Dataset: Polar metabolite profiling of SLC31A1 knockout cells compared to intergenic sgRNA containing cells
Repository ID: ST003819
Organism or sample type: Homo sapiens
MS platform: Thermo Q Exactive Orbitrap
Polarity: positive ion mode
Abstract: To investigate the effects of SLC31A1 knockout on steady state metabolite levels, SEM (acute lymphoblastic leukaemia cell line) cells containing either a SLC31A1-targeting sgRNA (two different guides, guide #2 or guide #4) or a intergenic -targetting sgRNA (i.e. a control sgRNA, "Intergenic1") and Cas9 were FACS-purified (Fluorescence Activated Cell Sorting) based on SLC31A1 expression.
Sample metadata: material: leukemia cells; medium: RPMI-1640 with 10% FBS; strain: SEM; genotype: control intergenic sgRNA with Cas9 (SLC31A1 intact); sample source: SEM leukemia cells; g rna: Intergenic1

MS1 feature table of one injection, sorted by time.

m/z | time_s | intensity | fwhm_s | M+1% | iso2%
79.021 | 178 | 1.7e5 | 12 | - | -
178.071 | 178 | 1.6e5 | 8 | - | -
235.118 | 178 | 1.5e5 | 16 | - | -
160.097 | 178 | 1.3e5 | 91 | - | -
514.931 | 178 | 1.1e5 | 51 | - | -
152.047 | 179 | 9.4e5 | 165 | - | -
194.118 | 179 | 5.3e5 | 108 | - | -
86.060 | 179 | 4.8e5 | 117 | - | -
265.070 | 179 | 2.5e5 | 14 | - | -
761.991 | 179 | 2.4e5 | 22 | 36 | -
125.017 | 179 | 1.7e5 | 12 | - | -
601.265 | 179 | 1.7e5 | 33 | - | -
251.016 | 179 | 1.6e5 | 10 | - | -
371.091 | 179 | 1.4e5 | 19 | - | -
150.058 | 179 | 1.3e5 | 12 | - | -
343.146 | 179 | 1.2e5 | 33 | - | -
212.056 | 179 | 1.2e5 | 14 | - | -
180.077 | 179 | 1.1e5 | 19 | - | -
229.034 | 179 | 1.1e5 | 9 | - | -
338.080 | 179 | 1.0e5 | 15 | - | -
192.069 | 180 | 4.9e5 | 14 | - | -
159.076 | 180 | 2.8e5 | 12 | - | -
150.055 | 180 | 2.2e5 | 10 | - | -
284.934 | 180 | 1.9e5 | 58 | - | -
296.087 | 180 | 1.7e5 | 15 | - | -
90.055 | 180 | 1.5e5 | 16 | - | -
214.091 | 182 | 9.1e5 | 149 | - | -
144.065 | 182 | 6.4e5 | 15 | - | -
541.234 | 182 | 1.3e5 | 43 | - | -
313.122 | 182 | 1.2e5 | 12 | - | -
271.115 | 182 | 1.1e5 | 22 | - | -
231.123 | 182 | 1.0e5 | 17 | - | -
158.081 | 183 | 2.1e5 | 45 | - | -
212.087 | 183 | 1.8e5 | 52 | - | -
471.203 | 183 | 1.4e5 | 40 | - | -
259.114 | 183 | 1.2e5 | 24 | - | -
184.060 | 184 | 3.8e5 | 21 | - | -
383.217 | 184 | 3.3e5 | 155 | - | -
352.059 | 184 | 1.5e5 | 21 | - | -
250.051 | 185 | 4.5e5 | 63 | 16 | -
242.066 | 185 | 3.6e5 | 28 | - | -
224.055 | 185 | 3.3e5 | 15 | - | -
137.023 | 185 | 2.3e5 | 12 | - | -
282.206 | 185 | 1.6e5 | 29 | - | -
105.074 | 185 | 1.6e5 | 77 | - | -
215.066 | 185 | 1.5e5 | 23 | - | -
97.040 | 186 | 6.9e5 | 8 | - | -
167.093 | 186 | 4.4e5 | 13 | - | -
246.170 | 186 | 3.9e5 | 16 | - | -
215.139 | 186 | 2.2e5 | 16 | - | -
281.113 | 186 | 2.0e5 | 14 | - | -
160.087 | 186 | 1.4e5 | 10 | - | -
189.066 | 187 | 1.1e6 | 14 | 9 | -
190.107 | 187 | 8.5e5 | 129 | - | -
157.170 | 187 | 6.7e5 | 45 | - | -
146.980 | 187 | 5.9e5 | 19 | - | -
170.092 | 187 | 3.6e5 | 12 | - | -
179.103 | 187 | 2.5e5 | 13 | - | -
271.318 | 187 | 2.4e5 | 51 | - | -
455.178 | 187 | 1.7e5 | 28 | - | -
119.060 | 187 | 1.3e5 | 15 | - | -
97.076 | 189 | 8.0e5 | 12 | - | -
194.085 | 189 | 7.5e5 | 119 | - | -
355.063 | 189 | 6.1e5 | 15 | 20 | -
120.065 | 189 | 4.5e5 | 22 | - | -
103.087 | 189 | 4.3e5 | 12 | - | -
324.064 | 189 | 3.4e5 | 17 | - | -
188.128 | 189 | 2.1e5 | 24 | - | -
218.081 | 189 | 1.6e5 | 20 | - | -
256.968 | 189 | 1.5e5 | 16 | - | -
145.043 | 189 | 1.4e5 | 21 | - | -
537.020 | 189 | 1.2e5 | 29 | - | -
138.055 | 190 | 5.7e5 | 15 | - | -
98.071 | 190 | 5.5e5 | 13 | - | -
399.064 | 190 | 1.7e5 | 22 | - | -
239.175 | 190 | 1.4e5 | 23 | - | -
85.076 | 191 | 1.1e6 | 10 | - | -
248.134 | 191 | 3.8e5 | 17 | - | -
238.107 | 191 | 2.0e5 | 20 | - | -
124.112 | 191 | 1.6e5 | 22 | - | -
200.092 | 191 | 1.4e5 | 42 | - | -
328.005 | 191 | 1.1e5 | 14 | - | -
170.117 | 192 | 6.6e5 | 19 | 18 | -
96.044 | 192 | 2.8e5 | 13 | - | -
142.123 | 192 | 2.6e5 | 20 | - | -
529.234 | 192 | 2.5e5 | 22 | - | -
199.108 | 192 | 2.5e5 | 22 | - | -
200.055 | 192 | 2.4e5 | 19 | - | -
235.060 | 192 | 1.5e5 | 14 | - | -
417.194 | 193 | 2.4e5 | 31 | - | -
128.071 | 193 | 2.2e5 | 27 | - | -
255.170 | 193 | 1.4e5 | 24 | - | -
240.050 | 193 | 1.2e5 | 10 | - | -
223.024 | 193 | 1.0e5 | 6 | - | -
270.315 | 194 | 1.1e6 | 52 | - | -
210.040 | 194 | 3.4e5 | 13 | - | -
172.054 | 194 | 2.8e5 | 12 | - | -
250.093 | 194 | 1.9e5 | 14 | - | -
90.091 | 194 | 1.4e5 | 110 | - | -
372.031 | 194 | 1.3e5 | 26 | - | -
128.034 | 194 | 1.2e5 | 12 | - | -
385.155 | 194 | 1.1e5 | 15 | - | -
146.081 | 196 | 3.8e5 | 13 | - | -
211.071 | 196 | 2.0e5 | 21 | - | -
479.183 | 196 | 1.9e5 | 15 | - | -
208.068 | 196 | 1.3e5 | 14 | - | -
198.076 | 197 | 4.1e5 | 20 | - | -
162.076 | 198 | 7.7e5 | 16 | - | -
140.082 | 198 | 6.6e5 | 9 | - | -
73.076 | 198 | 6.6e5 | 5 | - | -
137.082 | 198 | 4.1e5 | 5 | - | -
102.066 | 198 | 3.3e5 | 7 | - | -
154.086 | 198 | 2.8e5 | 99 | - | -
179.093 | 198 | 2.1e5 | 15 | - | -
149.082 | 198 | 1.8e5 | 22 | - | -
165.077 | 198 | 1.7e5 | 9 | - | -
259.128 | 198 | 1.5e5 | 19 | - | -
191.093 | 198 | 1.5e5 | 34 | - | -
128.082 | 198 | 1.3e5 | 20 | - | -
184.108 | 198 | 1.3e5 | 8 | - | -
165.066 | 198 | 1.2e5 | 41 | - | -
693.991 | 199 | 4.0e5 | 17 | 28 | 20
504.887 | 199 | 2.0e5 | 19 | - | -
130.050 | 199 | 1.8e5 | 14 | - | -
155.045 | 199 | 1.7e5 | 16 | - | -
500.875 | 200 | 4.8e5 | 21 | 17 | -
154.044 | 200 | 3.2e5 | 161 | - | -
499.882 | 200 | 3.2e5 | 23 | - | -
199.071 | 200 | 1.8e5 | 17 | - | -
113.023 | 200 | 1.7e5 | 13 | - | -
280.121 | 200 | 1.1e5 | 82 | - | -
355.144 | 201 | 4.5e5 | 14 | - | -
183.076 | 201 | 3.5e5 | 20 | - | -
301.136 | 201 | 3.0e5 | 21 | - | -
226.071 | 201 | 1.3e5 | 34 | - | -
257.065 | 201 | 1.1e5 | 12 | - | -
559.997 | 203 | 2.2e5 | 29 | - | -
331.147 | 203 | 1.8e5 | 19 | - | -
275.102 | 203 | 1.1e5 | 23 | - | -
942.819 | 204 | 4.1e5 | 16 | 47 | 43
457.200 | 204 | 2.2e5 | 51 | - | -
113.017 | 204 | 1.6e5 | 8 | - | -
131.027 | 204 | 1.6e5 | 9 | - | -
187.108 | 204 | 1.6e5 | 17 | - | -
152.034 | 204 | 1.1e5 | 65 | - | -
139.087 | 205 | 3.8e5 | 13 | - | -
631.027 | 205 | 3.7e5 | 22 | 34 | 20
272.060 | 205 | 2.4e5 | 10 | - | -
563.986 | 205 | 2.1e5 | 21 | - | -
272.110 | 205 | 1.2e5 | 20 | - | -
210.087 | 205 | 1.1e5 | 15 | - | -
85.076 | 206 | 1.0e6 | 7 | - | -
170.045 | 206 | 7.4e5 | 16 | - | -
233.092 | 206 | 6.6e5 | 19 | 17 | -
240.086 | 206 | 3.2e5 | 14 | - | -
327.047 | 206 | 2.7e5 | 14 | - | -
121.076 | 206 | 2.7e5 | 19 | - | -
193.061 | 206 | 2.3e5 | 13 | - | -
119.081 | 206 | 2.1e5 | 8 | - | -
255.097 | 206 | 1.6e5 | 12 | - | -
333.163 | 206 | 1.5e5 | 38 | - | -
157.072 | 206 | 1.5e5 | 22 | - | -
400.204 | 206 | 1.1e5 | 17 | - | -
204.123 | 207 | 5.7e5 | 25 | - | -
433.330 | 207 | 1.5e5 | 135 | - | -
229.104 | 207 | 1.3e5 | 15 | - | -
226.118 | 207 | 1.3e5 | 48 | - | -
937.865 | 207 | 1.1e5 | 12 | - | -
166.050 | 207 | 1.1e5 | 65 | - | -
381.020 | 208 | 4.6e5 | 30 | 19 | -
211.140 | 208 | 4.3e5 | 23 | - | -
176.038 | 208 | 2.5e5 | 31 | - | -
242.284 | 208 | 2.3e5 | 52 | - | -
223.071 | 208 | 2.0e5 | 22 | - | -
445.201 | 208 | 1.9e5 | 20 | - | -
72.044 | 208 | 1.5e5 | 12 | - | -
100.063 | 208 | 1.5e5 | 16 | - | -
139.073 | 208 | 1.4e5 | 16 | - | -
100.039 | 208 | 1.1e5 | 70 | - | -
212.106 | 208 | 1.1e5 | 12 | - | -
313.175 | 210 | 4.2e5 | 133 | - | -
125.090 | 210 | 1.7e5 | 13 | - | -
142.050 | 210 | 1.5e5 | 30 | - | -
207.074 | 210 | 1.5e5 | 12 | - | -
365.008 | 210 | 1.2e5 | 29 | - | -
272.076 | 210 | 1.0e5 | 15 | - | -
149.071 | 211 | 6.9e5 | 15 | - | -
480.948 | 211 | 4.6e5 | 47 | - | -
926.821 | 211 | 2.0e5 | 15 | - | -
186.089 | 211 | 1.6e5 | 20 | - | -
157.043 | 211 | 1.5e5 | 15 | - | -
203.139 | 211 | 1.5e5 | 9 | - | -
477.914 | 211 | 1.1e5 | 16 | - | -
928.819 | 211 | 1.1e5 | 9 | - | -
169.061 | 212 | 4.3e5 | 19 | - | -
213.094 | 212 | 1.0e5 | 92 | - | -
201.087 | 213 | 5.3e5 | 60 | - | -
248.103 | 213 | 2.1e5 | 23 | - | -
114.055 | 213 | 1.7e5 | 10 | - | -
472.915 | 213 | 1.4e5 | 27 | - | -
